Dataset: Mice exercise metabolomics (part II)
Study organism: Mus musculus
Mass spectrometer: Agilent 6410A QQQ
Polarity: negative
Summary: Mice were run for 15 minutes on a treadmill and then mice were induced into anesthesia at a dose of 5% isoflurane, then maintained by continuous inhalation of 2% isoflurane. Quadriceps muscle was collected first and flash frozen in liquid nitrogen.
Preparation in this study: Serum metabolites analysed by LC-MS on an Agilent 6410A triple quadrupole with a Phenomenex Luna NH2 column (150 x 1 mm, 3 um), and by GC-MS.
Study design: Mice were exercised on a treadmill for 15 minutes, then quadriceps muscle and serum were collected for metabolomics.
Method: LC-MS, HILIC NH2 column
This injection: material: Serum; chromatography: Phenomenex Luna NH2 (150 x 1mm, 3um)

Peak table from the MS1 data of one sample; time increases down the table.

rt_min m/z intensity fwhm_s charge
0.14 289.135 1.9e3 39 -
0.20 247.062 3.2e3 12 -
0.22 243.127 1.6e3 10 -
0.25 329.165 1.9e3 8 -
0.30 155.074 1.9e3 19 -
0.30 417.214 1.7e3 15 -
0.32 143.076 1.7e3 32 -
0.34 421.215 2.0e3 27 -
0.35 373.189 2.1e3 9 -
0.35 431.229 1.9e3 16 -
0.40 447.235 1.9e3 6 -
0.42 473.279 2.0e3 33 -
0.42 329.171 1.8e3 9 -
0.44 463.238 1.7e3 35 -
0.45 333.163 2.5e3 56 -
0.45 155.077 2.2e3 22 -
0.47 215.097 2.3e3 30 -
0.47 431.231 1.7e3 18 -
0.47 489.270 1.6e3 63 -
0.54 331.159 1.7e3 9 -
0.54 359.186 1.6e3 8 -
0.55 433.227 1.6e3 18 -
0.57 271.107 2.4e3 17 -
0.59 389.200 2.1e3 12 -
0.59 351.223 1.8e3 17 -
0.59 299.166 1.7e3 11 -
0.60 241.117 2.4e3 25 -
0.62 215.101 2.2e3 31 -
0.62 447.238 2.0e3 11 1
0.62 259.127 1.8e3 17 -
0.67 269.249 2.4e3 20 -
0.67 275.120 1.9e3 15 -
0.69 194.945 2.8e3 9 -
0.69 287.117 1.6e3 11 -
0.70 331.165 1.7e3 14 -
0.70 403.213 1.6e3 11 -
0.74 333.168 2.2e3 12 -
0.74 421.220 1.8e3 11 -
0.75 391.207 2.2e3 9 -
0.75 185.090 2.1e3 16 -
0.75 357.192 1.7e3 39 -
0.75 155.953 1.6e3 29 -
0.77 285.055 2.5e3 14 -
0.77 405.210 1.9e3 33 -
0.79 329.169 1.8e3 25 -
0.80 447.235 1.9e3 22 -
0.80 224.925 1.8e3 56 -
0.82 275.117 2.2e3 19 -
0.82 361.194 1.7e3 10 -
0.82 417.216 1.7e3 24 -
0.84 241.116 2.3e3 32 -
0.84 473.276 1.9e3 9 -
0.84 243.127 1.8e3 14 -
0.84 465.249 1.7e3 18 -
0.85 293.183 2.8e3 7 -
0.85 389.196 2.4e3 41 -
0.85 407.201 2.1e3 13 -
0.85 186.978 2.1e3 7 -
0.87 174.960 1.9e3 13 -
0.92 173.048 2.0e3 51 -
0.94 136.943 3.3e3 67 -
0.94 259.127 1.9e3 13 -
0.94 213.184 1.8e3 9 -
0.94 173.086 1.7e3 17 -
0.95 247.066 3.4e3 51 -
0.95 185.087 2.0e3 9 -
0.95 477.251 1.8e3 61 -
0.95 465.240 1.7e3 33 -
0.97 271.106 2.6e3 19 -
0.97 435.231 2.0e3 53 -
0.99 345.168 2.0e3 31 -
0.99 315.156 1.6e3 26 -
1.00 155.078 2.4e3 42 -
1.00 359.187 1.7e3 10 -
1.02 421.217 1.8e3 21 -
1.04 407.206 2.1e3 15 -
1.05 186.981 1.9e3 36 -
1.07 269.253 2.6e3 34 -
1.07 317.163 2.2e3 12 -
1.07 463.236 1.8e3 5 -
1.07 187.105 1.7e3 19 -
1.09 289.133 1.8e3 50 -
1.10 285.053 2.8e3 36 -
1.10 431.230 1.7e3 21 -
1.10 387.200 1.6e3 27 -
1.12 461.248 1.7e3 21 -
1.14 209.077 2.4e3 86 -
1.14 329.169 1.9e3 10 -
1.15 359.181 1.7e3 5 -
1.19 174.962 2.2e3 49 -
1.19 405.215 1.9e3 18 -
1.19 215.103 1.9e3 7 -
1.22 361.188 1.7e3 17 -
1.24 307.196 1.6e3 6 -
1.29 155.075 2.2e3 28 -
1.32 285.054 2.9e3 30 -
1.34 128.043 1.9e3 40 -
1.34 230.993 1.7e3 29 -
1.35 241.118 2.5e3 7 -
1.35 185.089 2.2e3 29 -
1.39 177.051 2.8e3 9 -
1.39 317.166 2.3e3 27 -
1.42 247.065 3.1e3 23 -
1.45 375.188 2.0e3 9 -
1.45 185.093 2.0e3 10 -
1.45 225.100 1.6e3 10 -
1.45 180.998 1.6e3 15 -
1.47 177.049 2.9e3 47 -
1.50 275.116 1.9e3 18 -
1.52 293.184 2.8e3 30 -
1.54 156.955 1.7e3 16 -
1.55 194.942 2.5e3 14 -
1.55 173.086 1.7e3 19 -
1.57 227.206 4.1e3 11 -
1.57 241.220 3.6e3 10 -
1.57 279.238 2.4e3 12 -
1.57 173.962 2.3e3 16 -
1.57 169.091 1.6e3 19 -
1.59 193.061 5.1e3 51 -
1.59 155.079 2.9e3 9 -
1.59 677.539 2.8e3 9 -
1.59 215.099 2.6e3 20 -
1.59 675.523 2.4e3 7 -
1.59 461.248 2.4e3 23 1
1.59 243.126 1.9e3 15 -
1.59 143.076 1.8e3 74 -
1.59 679.554 1.6e3 7 -
1.60 435.273 4.6e3 6 -
1.60 253.223 3.8e3 81 -
1.60 447.234 3.3e3 15 -
1.60 391.203 3.1e3 33 1
1.60 155.076 3.0e3 9 -
1.60 403.208 2.9e3 18 -
1.60 171.107 2.6e3 9 -
1.60 359.185 2.6e3 18 -
1.60 273.139 2.5e3 6 -
1.60 493.263 2.4e3 10 -
1.60 289.137 2.3e3 6 -
1.60 505.272 2.3e3 8 -
1.60 651.522 2.2e3 8 -
1.60 489.274 2.1e3 18 -
1.60 301.161 1.9e3 14 -
1.60 445.237 1.9e3 8 -
1.60 393.213 1.8e3 4 -
1.60 297.251 1.8e3 11 -
1.60 653.537 1.8e3 8 -
1.60 465.243 1.7e3 14 -
1.60 379.202 1.7e3 9 -
1.60 519.279 1.6e3 11 -
1.62 242.181 5.3e3 7 -
1.62 461.366 3.9e3 7 1
1.62 389.196 3.3e3 14 -
1.62 405.214 3.2e3 13 -
1.62 333.164 3.2e3 30 -
1.62 185.089 3.1e3 10 -
1.62 473.274 3.0e3 8 -
1.62 429.374 2.7e3 8 -
1.62 447.240 2.6e3 28 1
1.62 403.214 2.6e3 8 -
1.62 271.111 2.5e3 14 -
1.62 433.230 2.5e3 10 1
1.62 461.256 2.5e3 7 -
1.62 421.224 2.4e3 12 -
1.62 357.195 2.4e3 17 -
1.62 415.226 2.4e3 14 -
1.62 445.369 2.3e3 6 -
1.62 479.255 2.2e3 7 -
1.62 491.271 2.1e3 10 -
1.62 211.138 2.1e3 11 -
1.62 363.192 2.0e3 5 -
1.62 585.343 2.0e3 5 -
1.62 377.201 2.0e3 21 -
1.62 533.295 1.9e3 5 -
1.62 459.251 1.9e3 25 -
1.62 401.214 1.8e3 17 -
1.62 409.215 1.7e3 26 -
1.62 429.235 1.7e3 8 -
1.62 467.260 1.7e3 10 -
1.62 535.293 1.7e3 8 -
1.64 410.331 2.5e3 6 -
1.64 345.175 2.4e3 11 -
1.64 475.265 2.0e3 8 -
1.64 487.269 1.6e3 27 -
1.65 415.309 4.8e3 7 -
1.65 350.310 3.6e3 7 -
1.65 428.341 3.2e3 5 -
1.65 412.346 3.0e3 7 -
1.65 389.290 2.5e3 8 -
1.65 361.193 2.2e3 41 -
1.65 185.159 2.1e3 85 -
1.65 352.326 1.8e3 6 -
1.67 129.097 4.5e3 76 -
1.69 828.585 6.3e3 6 1
1.69 854.597 6.2e3 6 1
1.69 892.609 5.5e3 5 -
1.69 850.580 3.8e3 6 -
1.69 894.615 3.8e3 4 -
1.69 853.593 3.3e3 5 -
1.69 890.591 1.8e3 4 -
1.69 880.584 1.8e3 6 -
1.70 814.562 6.1e3 5 -
1.70 804.578 5.8e3 5 1
1.70 742.543 4.2e3 5 -
1.70 792.567 4.1e3 4 -
1.70 824.579 3.9e3 4 -
1.70 790.561 3.4e3 8 -
1.70 788.549 3.2e3 4 -
1.72 1058.557 6.0e3 4 1
1.74 318.159 1.8e3 15 -
1.75 670.379 5.4e3 11 1
1.75 614.320 4.8e3 32 -
1.75 506.328 4.8e3 14 1
1.75 1077.708 4.7e3 10 1
1.75 942.586 4.3e3 10 1
1.75 606.353 4.2e3 15 -
1.75 528.306 4.1e3 15 -
1.75 463.283 3.3e3 8 -
1.75 460.265 3.1e3 12 -
1.75 461.279 3.0e3 7 -
1.75 702.406 2.1e3 9 -
1.75 600.340 2.1e3 16 -
1.75 966.586 2.0e3 17 -
1.75 698.410 1.9e3 8 -
1.75 289.134 1.8e3 8 -
1.75 694.387 1.6e3 6 -
1.77 928.571 6.3e3 12 1
1.77 930.585 5.3e3 10 1
1.77 618.347 4.5e3 11 1
1.77 1073.677 4.0e3 10 1
1.77 565.338 3.8e3 12 -
1.77 946.616 3.7e3 11 1
1.77 530.309 3.5e3 14 -
1.77 479.302 3.5e3 9 -
1.77 626.353 3.3e3 15 1
1.77 668.299 3.3e3 14 -
1.77 956.601 3.3e3 12 1
1.77 944.600 3.3e3 12 1
1.77 538.344 2.8e3 22 -
1.77 171.109 2.6e3 9 -
1.77 576.333 2.4e3 14 1
1.77 495.324 2.4e3 10 -
1.77 153.001 2.2e3 19 -
1.77 958.613 2.2e3 12 1
1.77 608.382 2.2e3 14 -
1.77 637.360 2.0e3 11 -
1.77 174.064 2.0e3 18 -
1.77 518.325 1.9e3 10 -
1.77 522.357 1.9e3 11 -
1.77 489.291 1.8e3 6 -
1.77 529.303 1.8e3 25 -
1.77 970.616 1.8e3 11 1
1.77 615.335 1.8e3 10 -
1.77 1097.676 1.8e3 11 -
1.77 1099.687 1.7e3 10 -
1.77 462.279 1.7e3 7 -
1.77 333.168 1.7e3 8 -
1.77 1101.703 1.7e3 10 1
1.79 457.245 6.0e3 7 1
1.79 459.261 4.8e3 10 -
1.79 464.289 3.3e3 14 -
1.79 616.334 3.2e3 14 1
1.79 952.571 3.2e3 12 1
1.79 652.397 2.6e3 10 -
1.79 926.558 2.3e3 11 -
1.79 432.247 2.3e3 15 -
1.79 127.046 2.3e3 16 -
1.79 664.386 2.1e3 13 -
1.79 531.305 2.1e3 14 -
1.79 469.253 2.0e3 22 -
1.79 571.346 1.9e3 13 -
1.79 465.290 1.8e3 18 -
1.79 277.136 1.8e3 8 -
1.79 623.371 1.7e3 8 -
1.79 955.591 1.6e3 12 -
1.80 457.243 6.6e3 14 1
1.80 259.127 3.7e3 21 -
1.80 117.062 2.7e3 8 -
1.80 517.272 2.3e3 14 -
1.80 481.239 2.2e3 12 -
1.80 475.296 2.0e3 6 -
1.80 527.318 2.0e3 19 -
1.80 145.056 2.0e3 8 -
1.80 453.225 1.9e3 5 -
1.80 245.110 1.7e3 7 -
1.80 217.111 1.7e3 28 -
1.80 199.105 1.7e3 21 -
1.82 826.459 4.7e3 7 -
1.82 445.240 4.3e3 6 -
1.82 215.101 3.7e3 9 -
1.82 187.105 3.4e3 9 -
1.82 273.140 2.5e3 5 -
1.82 271.105 2.5e3 12 -
1.82 449.286 2.3e3 12 -
1.82 275.123 2.0e3 11 -
1.82 592.335 1.9e3 12 1
1.82 515.264 1.9e3 13 -
1.82 261.136 1.6e3 25 -
1.84 180.026 3.4e3 12 -
1.84 954.585 3.2e3 11 -
1.84 455.227 3.0e3 33 -
1.84 128.042 2.6e3 11 -
1.84 127.081 2.0e3 8 -
1.84 159.072 1.8e3 11 -
1.84 485.274 1.8e3 16 -
1.85 636.354 4.7e3 11 -
1.85 526.321 4.3e3 14 -
1.85 517.266 3.0e3 8 -
1.85 588.334 2.8e3 14 -
1.85 199.177 2.0e3 14 -
1.85 503.290 1.9e3 25 -
1.85 660.357 1.7e3 10 -
1.87 176.989 1.8e3 20 -
1.87 1166.794 1.6e3 15 -
1.89 433.295 4.2e3 12 -
1.89 461.364 3.7e3 14 -
1.89 350.311 3.6e3 17 -
1.89 447.268 2.7e3 9 -
1.89 416.296 2.4e3 7 -
1.89 525.280 2.1e3 11 -
1.89 426.359 1.9e3 9 -
1.89 410.328 1.8e3 12 -
1.90 242.180 4.3e3 15 -
1.90 478.299 1.7e3 8 -
1.90 487.298 1.6e3 10 -
1.92 486.307 3.6e3 15 -
1.92 755.407 2.5e3 5 1
1.92 389.290 2.4e3 19 -
1.92 524.772 2.0e3 14 -
1.94 733.551 6.1e3 11 1
1.94 829.600 5.4e3 7 -
1.94 766.546 3.4e3 14 1
1.95 787.598 6.5e3 10 -
1.95 764.575 5.9e3 11 -
1.95 824.583 5.5e3 11 1
1.95 850.582 5.0e3 12 1
1.95 896.633 3.2e3 7 1
1.95 880.602 3.1e3 10 1
1.95 687.544 2.9e3 10 1
1.95 890.590 2.8e3 11 -
1.95 878.600 2.8e3 13 -
1.95 776.589 2.8e3 6 -
1.95 765.569 2.6e3 10 -
1.95 768.558 2.0e3 13 -
1.95 876.600 1.8e3 9 -
1.97 536.508 6.2e3 11 1
1.97 742.543 6.2e3 11 1
1.97 815.610 5.2e3 5 -
1.97 788.577 5.1e3 6 -
1.97 858.652 5.0e3 6 -
1.97 677.538 4.9e3 13 -
1.97 651.523 4.3e3 10 -
1.97 800.582 4.2e3 10 1
1.97 775.597 3.5e3 8 -
1.97 616.472 3.3e3 11 1
1.97 744.558 3.1e3 9 1
1.97 697.483 3.0e3 19 -
1.97 596.528 3.0e3 11 -
1.97 364.362 2.7e3 12 -
1.97 778.582 2.6e3 10 1
1.97 884.609 2.4e3 13 -
1.97 777.581 2.3e3 10 -
1.97 678.574 2.1e3 10 -
1.97 692.624 1.9e3 13 1
1.97 700.539 1.9e3 8 -
1.97 673.506 1.7e3 6 -
1.99 708.652 6.6e3 15 1
1.99 415.343 5.2e3 6 -
1.99 698.550 4.7e3 7 -
1.99 653.537 4.4e3 14 1
1.99 694.635 4.2e3 14 1
1.99 675.522 3.3e3 11 1
1.99 782.647 3.2e3 10 1
1.99 808.662 3.1e3 9 -
1.99 758.575 3.0e3 9 -
1.99 770.575 2.8e3 11 1
1.99 812.557 2.6e3 15 -
1.99 564.539 2.5e3 9 -
1.99 618.586 2.5e3 9 1
1.99 592.570 2.4e3 10 -
1.99 714.560 2.0e3 5 -
1.99 671.472 1.9e3 17 -
1.99 797.649 1.9e3 5 -
1.99 666.617 1.7e3 13 -
2.00 634.616 5.8e3 10 1
2.00 680.616 5.7e3 12 1
2.00 706.637 5.5e3 12 1
2.00 860.645 5.0e3 5 1
2.00 699.523 3.3e3 6 -
2.00 679.557 3.2e3 11 -
2.00 810.679 3.0e3 9 -
2.00 756.553 2.5e3 15 -
2.00 644.599 2.5e3 10 1
2.00 726.564 2.4e3 11 -
2.00 445.365 2.2e3 16 -
2.00 662.640 2.1e3 11 1
2.00 725.522 2.0e3 12 -
2.00 632.603 1.9e3 8 -
2.00 282.254 1.8e3 14 -
2.00 368.320 1.8e3 16 -
2.00 882.612 1.8e3 10 1
